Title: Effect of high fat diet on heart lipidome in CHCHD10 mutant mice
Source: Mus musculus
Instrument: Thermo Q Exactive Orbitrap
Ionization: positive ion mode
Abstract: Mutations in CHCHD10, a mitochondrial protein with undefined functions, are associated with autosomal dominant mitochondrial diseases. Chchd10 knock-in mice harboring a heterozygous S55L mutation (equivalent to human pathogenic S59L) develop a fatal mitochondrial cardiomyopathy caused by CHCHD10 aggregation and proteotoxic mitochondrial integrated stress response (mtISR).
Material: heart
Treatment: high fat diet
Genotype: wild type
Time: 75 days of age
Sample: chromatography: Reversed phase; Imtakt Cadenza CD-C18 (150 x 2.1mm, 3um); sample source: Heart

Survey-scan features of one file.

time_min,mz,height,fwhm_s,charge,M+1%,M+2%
23.24,1071.346,2.9e5,8,-,-,-
23.26,848.768,6.0e6,6,1,56,-
23.26,834.599,5.1e6,5,1,51,-
23.26,850.782,4.5e6,5,-,-,-
23.26,942.753,4.2e6,13,1,65,-
23.26,768.552,3.8e6,5,1,38,-
23.26,760.584,3.7e6,5,1,65,-
23.26,792.553,3.7e6,5,1,42,27
23.26,872.770,3.5e6,5,-,-,-
23.26,758.568,2.8e6,5,1,36,-
23.26,898.786,2.8e6,7,-,-,-
23.26,834.716,2.7e6,8,1,53,-
23.26,806.568,2.6e6,5,1,47,-
23.26,576.506,2.5e6,34,-,-,-
23.26,782.568,2.3e6,5,1,57,-
23.26,846.752,2.2e6,6,-,-,-
23.26,784.584,1.8e6,5,-,-,-
23.26,822.753,1.7e6,10,1,78,-
23.26,724.716,1.6e6,10,1,54,-
23.26,777.678,1.4e6,7,-,-,-
23.26,808.701,1.3e6,8,1,50,-
23.26,744.553,1.3e6,5,-,-,-
23.26,638.571,1.2e6,5,-,-,-
23.26,662.571,1.1e6,5,-,-,-
23.26,636.556,1.1e6,5,-,-,-
23.26,821.741,1.0e6,5,-,-,-
23.26,808.737,1.0e6,12,1,51,-
23.26,648.461,9.5e5,17,-,-,-
23.26,734.569,9.5e5,5,-,-,-
23.26,997.868,9.2e5,7,1,77,37
23.26,924.798,7.6e5,4,-,-,-
23.26,338.341,7.5e5,25,-,-,-
23.26,731.605,7.3e5,11,-,-,-
23.26,614.571,7.1e5,7,1,25,-
23.26,838.630,6.6e5,5,-,-,-
23.26,630.618,6.3e5,13,-,-,-
23.26,976.886,6.2e5,15,-,-,-
23.26,1023.882,6.2e5,6,1,65,-
23.26,1018.783,5.9e5,11,1,64,-
23.26,634.540,5.8e5,18,-,-,-
23.26,782.721,5.5e5,13,-,-,-
23.26,752.559,5.4e5,6,-,-,-
23.26,640.586,5.4e5,6,-,-,-
23.26,1059.851,5.2e5,17,-,-,-
23.26,782.684,4.7e5,7,-,-,-
23.26,709.616,4.2e5,9,-,-,-
23.28,834.753,2.1e6,8,1,70,-
23.28,838.747,1.7e6,11,1,60,-
23.28,860.769,1.7e6,13,1,69,-
23.28,1070.849,1.4e6,11,1,76,-
23.28,820.738,8.9e5,8,-,-,-
23.28,522.560,7.3e5,7,-,-,-
23.28,1000.889,7.3e5,15,1,73,-
23.28,491.409,7.2e5,8,-,-,-
23.28,807.725,6.8e5,11,-,-,-
23.28,794.723,6.5e5,8,-,-,-
23.28,908.790,6.4e5,8,1,52,-
23.28,982.817,6.4e5,10,1,59,-
23.28,680.691,6.4e5,10,1,67,-
23.28,796.734,5.6e5,13,-,-,-
23.28,398.435,5.6e5,7,-,-,-
23.28,794.645,5.6e5,9,-,-,-
23.28,467.409,5.0e5,7,-,-,-
23.28,493.425,5.0e5,10,-,-,-
23.28,781.709,4.6e5,7,-,-,-
23.28,465.393,4.2e5,7,-,-,-
23.28,858.721,3.7e5,11,-,-,-
23.28,587.540,3.4e5,14,-,-,-
23.28,932.828,3.0e5,14,-,-,-
23.28,956.802,2.9e5,10,-,-,-
23.28,657.582,2.8e5,11,-,-,-
23.30,860.732,1.8e6,11,1,60,-
23.30,802.691,1.5e6,12,1,57,-
23.30,632.528,7.3e5,23,-,-,-
23.30,940.793,6.5e5,20,-,-,-
23.30,934.805,6.2e5,14,1,72,-
23.30,439.378,4.2e5,10,-,-,-
23.30,948.965,4.1e5,7,-,-,-
23.30,772.273,4.0e5,11,-,-,-
23.30,550.628,3.3e5,20,-,-,-
23.30,996.328,3.0e5,9,-,-,-
23.32,1008.834,4.7e6,11,1,67,-
23.32,864.764,3.6e6,48,1,77,-
23.32,828.708,1.0e6,10,-,-,-
23.32,769.631,8.2e5,7,1,58,-
23.32,885.787,7.0e5,11,-,-,-
23.32,737.057,6.0e5,26,-,-,-
23.32,519.441,5.0e5,7,-,-,-
23.32,663.949,4.5e5,20,-,-,-
23.32,607.564,3.9e5,19,-,-,-
23.32,743.615,3.2e5,7,-,-,-
23.34,916.795,5.7e6,25,-,-,-
23.34,944.824,9.0e5,14,1,68,-
23.34,870.695,8.9e5,7,1,87,-
23.34,776.748,3.7e5,6,-,-,-
23.34,591.534,3.2e5,16,-,-,-
23.36,837.521,4.4e6,8,1,44,15
23.36,1046.851,1.3e6,8,1,75,28
23.36,821.662,8.4e5,12,-,-,-
23.36,802.764,7.3e5,11,1,44,-
23.36,1035.850,5.3e5,16,-,-,-
23.36,660.951,4.5e5,19,-,-,-
23.36,768.743,4.4e5,8,-,-,-
23.36,482.405,3.0e5,23,-,-,-
23.36,676.998,3.0e5,15,1,47,-
23.36,637.557,2.9e5,19,-,-,-
23.38,856.724,2.0e6,13,1,63,-
23.38,724.680,9.5e5,8,-,-,-
23.38,412.451,9.3e5,8,1,41,-
23.38,738.729,8.3e5,10,1,49,-
23.38,698.665,7.1e5,7,1,62,-
23.38,943.812,6.5e5,26,-,-,-
23.38,828.778,6.0e5,13,1,80,-
23.38,1002.904,5.9e5,11,-,-,-
23.38,996.835,4.6e5,12,-,-,-
23.38,750.696,3.7e5,10,-,-,-
23.38,664.945,3.2e5,13,-,-,-
23.38,739.055,2.8e5,12,-,-,-
23.40,752.675,3.3e6,11,1,46,-
23.40,952.832,1.4e6,12,-,-,-
23.40,726.660,1.2e6,14,1,60,-
23.40,884.771,9.7e5,7,-,-,-
23.40,910.785,9.2e5,12,1,79,-
23.40,725.684,7.8e5,6,-,-,-
23.40,912.760,6.9e5,12,1,65,-
23.40,633.530,4.3e5,7,-,-,-
23.40,698.255,4.1e5,15,-,-,-
23.40,545.456,3.5e5,10,-,-,-
23.40,1002.849,3.3e5,8,-,-,-
23.40,977.891,3.2e5,10,-,-,-
23.40,490.425,3.0e5,20,-,-,-
23.40,766.579,2.8e5,8,-,-,-
23.42,665.643,1.9e6,7,1,38,-
23.42,847.677,1.2e6,11,1,58,-
23.42,825.696,5.2e5,8,1,35,-
23.42,597.487,5.0e5,10,-,-,-
23.42,661.951,4.3e5,19,-,-,-
23.42,863.651,4.1e5,7,1,63,-
23.42,664.732,3.9e5,7,-,-,-
23.42,708.686,3.9e5,7,-,-,-
23.42,889.667,3.8e5,11,1,86,-
23.42,1064.810,3.8e5,6,-,-,-
23.42,829.711,3.6e5,13,-,-,-
23.44,781.648,2.8e6,8,1,62,21
23.44,978.846,2.0e6,11,1,83,-
23.44,938.815,1.4e6,11,-,-,-
23.44,691.659,1.1e6,8,1,50,-
23.44,1084.865,1.1e6,11,1,70,-
23.44,647.632,9.5e5,10,-,-,-
23.44,950.816,8.1e5,7,1,75,-
23.44,924.802,7.5e5,8,1,64,-
23.44,877.726,5.7e5,6,1,88,-
23.44,673.648,5.1e5,10,-,-,-
23.44,822.666,5.0e5,13,-,-,-
23.44,906.810,3.9e5,8,-,-,-
23.44,852.714,3.9e5,10,-,-,-
23.44,852.763,3.5e5,5,-,-,-
23.44,694.706,3.4e5,7,-,-,-
23.44,695.010,3.2e5,7,-,-,-
23.44,986.814,2.9e5,5,-,-,-
23.46,778.691,5.0e6,12,1,56,-
23.46,936.800,1.3e6,6,1,67,-
23.46,1022.850,1.0e6,10,1,80,26
23.46,949.724,7.2e5,7,1,71,-
23.46,391.284,7.0e5,29,-,-,-
23.46,621.618,5.2e5,6,-,-,-
23.46,639.627,4.5e5,6,-,-,-
23.46,1014.847,3.8e5,5,-,-,-
23.46,988.888,3.7e5,17,1,69,-
23.46,1003.907,3.7e5,16,-,-,-
23.46,515.424,3.3e5,11,-,-,-
23.48,994.784,5.1e6,10,1,71,-
23.48,899.707,1.8e6,13,1,86,-
23.48,964.833,1.2e6,7,1,80,-
23.48,1020.798,1.2e6,11,1,82,-
23.48,915.682,6.5e5,10,1,81,-
23.48,1028.862,5.8e5,6,-,-,-
23.48,968.819,4.3e5,19,1,76,-
23.48,682.670,4.0e5,8,-,-,-
23.48,751.560,3.6e5,7,-,-,-
23.50,804.707,4.4e6,13,1,54,-
23.50,1010.849,1.9e6,14,1,67,23
23.50,873.692,1.3e6,11,1,59,-
23.50,1060.864,1.1e6,8,1,66,-
23.50,923.844,5.9e5,10,-,-,-
23.50,984.834,5.1e5,5,-,-,-
23.50,529.440,3.2e5,4,-,-,-
23.52,830.722,4.7e6,10,1,52,-
23.52,836.732,2.3e6,8,1,51,-
23.52,867.783,1.2e6,8,-,-,-
23.52,863.752,1.0e6,6,-,-,-
23.52,752.747,8.7e5,7,-,-,-
23.52,848.806,4.8e5,5,-,-,-
23.52,822.788,3.1e5,6,-,-,-
23.54,856.738,5.8e6,11,1,47,-
23.54,441.299,1.1e6,8,-,-,-
23.54,942.808,1.0e6,20,-,-,-
23.54,523.378,8.4e5,7,-,-,-
23.54,708.721,5.6e5,7,-,-,-
23.56,885.671,5.4e6,7,1,40,-
